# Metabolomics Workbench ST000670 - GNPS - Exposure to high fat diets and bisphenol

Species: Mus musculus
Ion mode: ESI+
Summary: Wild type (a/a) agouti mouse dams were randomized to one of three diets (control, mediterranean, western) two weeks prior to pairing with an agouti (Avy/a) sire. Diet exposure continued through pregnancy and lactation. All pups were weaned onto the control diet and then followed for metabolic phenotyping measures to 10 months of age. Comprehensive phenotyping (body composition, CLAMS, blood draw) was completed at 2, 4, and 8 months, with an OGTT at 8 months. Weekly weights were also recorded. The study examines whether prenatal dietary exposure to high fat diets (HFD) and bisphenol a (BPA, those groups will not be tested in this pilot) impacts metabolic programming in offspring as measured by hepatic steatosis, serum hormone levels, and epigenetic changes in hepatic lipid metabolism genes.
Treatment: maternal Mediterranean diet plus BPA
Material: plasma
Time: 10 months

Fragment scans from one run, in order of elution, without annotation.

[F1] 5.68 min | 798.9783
Ion m/z | Intensity
----- | -----
149.0233 | 9
167.0334 | 4
184.0730 | 23
219.1745 | 87
279.1577 | 3
391.2841 | 21
392.2877 | 4
448.1443 | 2
554.5150 | 7
572.5212 | 5
730.5336 | 24
734.5746 | 3
754.5411 | 100
784.5298 | 18
784.5815 | 66

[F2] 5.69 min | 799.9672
Ion m/z | Intensity
----- | -----
149.0222 | 17
167.0338 | 12
184.0726 | 20
219.1739 | 37
220.8548 | 2
279.1573 | 11
280.1625 | 4
288.0279 | 2
391.2261 | 3
391.2832 | 54
391.3090 | 3
392.2898 | 13
392.3170 | 5
572.5060 | 3
730.5405 | 20
754.5372 | 100
783.4882 | 3
784.5287 | 30
784.5728 | 28
784.5960 | 28
785.2946 | 3

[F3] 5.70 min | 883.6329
Ion m/z | Intensity
----- | -----
100.1122 | 4
665.3104 | 2
782.5621 | 3
806.5110 | 5
830.5856 | 100
871.5942 | 28
871.6276 | 54
883.6269 | 42

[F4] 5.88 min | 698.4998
Ion m/z | Intensity
----- | -----
119.0846 | 11
267.2681 | 8
341.3035 | 14
395.3140 | 2
413.3260 | 17
529.3865 | 13
547.4012 | 33
627.5362 | 100
656.1718 | 2
681.4745 | 34
698.4974 | 26

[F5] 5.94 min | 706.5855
Ion m/z | Intensity
----- | -----
124.9992 | 2
184.0730 | 66
185.0760 | 10
186.0775 | 7
685.5720 | 1
703.5737 | 23
706.5827 | 100

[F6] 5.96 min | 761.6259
Ion m/z | Intensity
----- | -----
184.0723 | 24
542.4899 | 28
666.4822 | 41
703.5738 | 52
725.5558 | 100

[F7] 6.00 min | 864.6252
Ion m/z | Intensity
----- | -----
184.0726 | 13
645.4839 | 9
769.4763 | 8
806.5686 | 100
828.5502 | 46
864.6181 | 23

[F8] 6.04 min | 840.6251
Ion m/z | Intensity
----- | -----
184.0727 | 16
768.5527 | 20
782.5693 | 100
840.6165 | 32

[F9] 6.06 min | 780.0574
Ion m/z | Intensity
----- | -----
146.9810 | 6
184.0726 | 90
575.5037 | 5
595.4709 | 4
596.4744 | 14
597.4805 | 24
616.1757 | 7
720.4677 | 14
721.4750 | 31
776.5783 | 100
778.0627 | 4
778.5329 | 5

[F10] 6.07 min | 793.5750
Ion m/z | Intensity
----- | -----
124.9992 | 2
184.0732 | 72
502.3288 | 3
520.3423 | 3
603.5353 | 2
604.5368 | 18
776.5522 | 2
782.5680 | 100
783.5676 | 3

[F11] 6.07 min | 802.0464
Ion m/z | Intensity
----- | -----
184.0723 | 76
219.1735 | 100
220.1768 | 25
502.3284 | 30
503.3311 | 12
599.5010 | 7
600.5057 | 5
603.5372 | 7
604.5385 | 55
610.4852 | 6
619.4709 | 30
621.4817 | 5
706.5410 | 4
734.4794 | 6
743.4600 | 24
744.5504 | 28
745.4778 | 8
776.5522 | 7
782.5682 | 100
783.5755 | 13
785.5322 | 14
793.5566 | 66

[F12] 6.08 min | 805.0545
Ion m/z | Intensity
----- | -----
146.9809 | 13
184.0725 | 10
465.2366 | 3
599.5023 | 12
600.5052 | 15
621.4854 | 65
622.4887 | 79
745.4779 | 58
746.4818 | 100
782.5648 | 2
802.0439 | 6
802.5425 | 6
802.5872 | 10
802.9755 | 6
805.0487 | 3

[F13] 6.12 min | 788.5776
Ion m/z | Intensity
----- | -----
184.0736 | 5
573.4887 | 3
595.4725 | 25
599.5092 | 3
605.5114 | 4
719.4595 | 28
729.4999 | 5
766.5345 | 9
766.5760 | 4
778.5374 | 100
788.5845 | 77

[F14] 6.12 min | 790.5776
Ion m/z | Intensity
----- | -----
184.0734 | 15
369.3527 | 20
404.3890 | 13
595.4711 | 8
599.5080 | 7
605.5102 | 10
607.4747 | 3
647.5038 | 4
719.4625 | 9
728.5641 | 3
729.4727 | 3
729.5007 | 7
731.4643 | 3
732.5538 | 24
756.5496 | 2
766.5475 | 7
778.5370 | 60
788.5824 | 100

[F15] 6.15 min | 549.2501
Ion m/z | Intensity
----- | -----
159.0796 | 4
193.0401 | 1
215.1421 | 7
215.1626 | 1
223.0509 | 12
241.0017 | 2
241.0652 | 2
243.1728 | 2
271.2057 | 2
279.1134 | 19
287.0160 | 2
297.1252 | 2
335.1755 | 4
343.0869 | 2
353.1279 | 3
361.0943 | 1
395.1357 | 2
437.1187 | 1
489.2543 | 5
507.2683 | 8
532.4092 | 4
549.2507 | 100

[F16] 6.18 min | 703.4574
Ion m/z | Intensity
----- | -----
119.0841 | 3
184.0724 | 27
413.3261 | 4
547.3980 | 5
561.3770 | 2
681.4725 | 100
698.4935 | 37
703.4540 | 25

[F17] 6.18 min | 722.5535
Ion m/z | Intensity
----- | -----
184.0723 | 43
681.4691 | 10
698.4918 | 2
703.4459 | 6
703.5721 | 9
705.4518 | 2
705.5883 | 100
722.5530 | 15

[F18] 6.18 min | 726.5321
Ion m/z | Intensity
----- | -----
119.0846 | 15
184.0718 | 11
361.2653 | 2
413.3332 | 3
681.4688 | 25
698.5001 | 2
703.4484 | 6
703.5690 | 10
705.4548 | 3
705.5901 | 100
722.5009 | 4
722.5516 | 37
726.5306 | 67

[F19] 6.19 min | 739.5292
Ion m/z | Intensity
----- | -----
59.0625 | 4
146.9805 | 2
184.0729 | 12
185.0752 | 3
556.5057 | 61
680.4981 | 100
732.5540 | 97
735.5645 | 54

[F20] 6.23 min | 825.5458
Ion m/z | Intensity
----- | -----
184.0728 | 79
185.0764 | 6
367.1975 | 6
478.3285 | 100
479.3358 | 10
550.2504 | 12
550.3326 | 99
551.3299 | 13
557.5039 | 6
580.5417 | 9
623.5027 | 39
646.5053 | 6
739.5744 | 23
740.5634 | 14
767.5561 | 20
767.5776 | 14
784.5884 | 16
785.4272 | 7
806.5656 | 25
807.5909 | 14
808.5662 | 16
809.5513 | 14

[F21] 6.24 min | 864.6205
Ion m/z | Intensity
----- | -----
184.0731 | 11
806.5711 | 100
864.6229 | 19

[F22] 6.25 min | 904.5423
Ion m/z | Intensity
----- | -----
184.0724 | 5
627.5340 | 10
806.5712 | 100
864.5436 | 2
864.5736 | 5
864.6148 | 13
887.5676 | 3
904.5374 | 43

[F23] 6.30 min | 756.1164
Ion m/z | Intensity
----- | -----
184.0729 | 64
185.0761 | 10
186.0763 | 9
702.5860 | 5
720.5546 | 65
720.5933 | 100

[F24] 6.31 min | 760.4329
Ion m/z | Intensity
----- | -----
124.9996 | 4
184.0729 | 100
185.0757 | 35
186.0774 | 17
758.1426 | 8
758.5679 | 5

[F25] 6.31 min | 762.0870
Ion m/z | Intensity
----- | -----
124.9998 | 4
184.0731 | 100
185.0760 | 37
186.0773 | 21
187.0792 | 3
760.5767 | 55

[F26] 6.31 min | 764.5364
Ion m/z | Intensity
----- | -----
184.0729 | 11
185.0749 | 6
186.0769 | 4
579.5349 | 100
623.5036 | 43
760.5705 | 4
761.5789 | 43
762.5818 | 36
764.5373 | 93

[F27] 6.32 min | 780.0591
Ion m/z | Intensity
----- | -----
146.9809 | 2
184.0726 | 31
185.0749 | 4
340.2822 | 3
575.5034 | 4
579.5337 | 100
597.4855 | 18
623.5026 | 43
721.4750 | 21
758.5673 | 18
759.5726 | 21
760.5720 | 12
761.5754 | 12
762.5819 | 10
764.5353 | 57

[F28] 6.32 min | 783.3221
Ion m/z | Intensity
----- | -----
86.0972 | 2
124.9995 | 5
184.0728 | 100
184.9600 | 4
185.0756 | 26
780.5479 | 3
781.0650 | 12

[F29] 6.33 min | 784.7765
Ion m/z | Intensity
----- | -----
124.9992 | 3
184.0730 | 100
185.0759 | 30
186.0773 | 11
782.0605 | 6

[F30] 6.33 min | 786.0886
Ion m/z | Intensity
----- | -----
124.9988 | 2
184.0728 | 100
185.0758 | 30
186.0767 | 16
187.0797 | 2
784.5748 | 85
